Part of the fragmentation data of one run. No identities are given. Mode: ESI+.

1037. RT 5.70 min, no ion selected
<peaks>
(150.1000,100),
(156.1000,50),
(194.0000,2)
</peaks>

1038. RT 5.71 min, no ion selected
<peaks>
(150.1000,100),
(156.1000,54)
</peaks>

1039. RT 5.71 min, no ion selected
<peaks>
(150.1000,100),
(156.1000,62),
(194.0000,4)
</peaks>

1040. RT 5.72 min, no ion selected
<peaks>
(150.1000,100),
(156.1000,65),
(194.0000,4)
</peaks>

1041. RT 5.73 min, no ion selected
<peaks>
(150.1000,100),
(156.1000,71),
(194.0000,3)
</peaks>

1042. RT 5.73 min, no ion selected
<peaks>
(150.1000,100),
(156.1000,76),
(194.0000,2)
</peaks>

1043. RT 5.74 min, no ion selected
<peaks>
(150.1000,100),
(156.1000,100),
(194.0000,5)
</peaks>

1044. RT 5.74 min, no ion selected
<peaks>
(150.1000,88),
(156.1000,100),
(194.0000,3)
</peaks>

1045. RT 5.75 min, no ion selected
<peaks>
(150.1000,89),
(156.1000,100),
(194.0000,3)
</peaks>

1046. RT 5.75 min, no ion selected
<peaks>
(150.1000,77),
(156.1000,100),
(194.0000,3),
(208.0000,2)
</peaks>

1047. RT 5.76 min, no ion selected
<peaks>
(150.1000,93),
(156.1000,100),
(194.0000,5),
(208.0000,4)
</peaks>

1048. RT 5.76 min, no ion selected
<peaks>
(150.1000,88),
(156.1000,100),
(194.0000,6),
(208.0000,4)
</peaks>

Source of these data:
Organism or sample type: Mus musculus
MS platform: Waters Xevo-TQ-S
Study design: Mice were dosed with TCDD at six dose levels every 4 days for 28 days to test whether dose-dependent disruption of propionyl-CoA metabolism produces toxic intermediates contributing to hepatotoxicity. Polar liver metabolites were profiled across the dose series, with vehicle-treated mice as controls.
Run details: dose: 0.0 microgram per kilogram; treatment: vehicle control; method: ion-pair reversed phase LC-MS/MS, Xevo TQ-S; material: Liver; time: 28 days
Project: Prj171 Mm TCDD RDDR-28D Male
Repository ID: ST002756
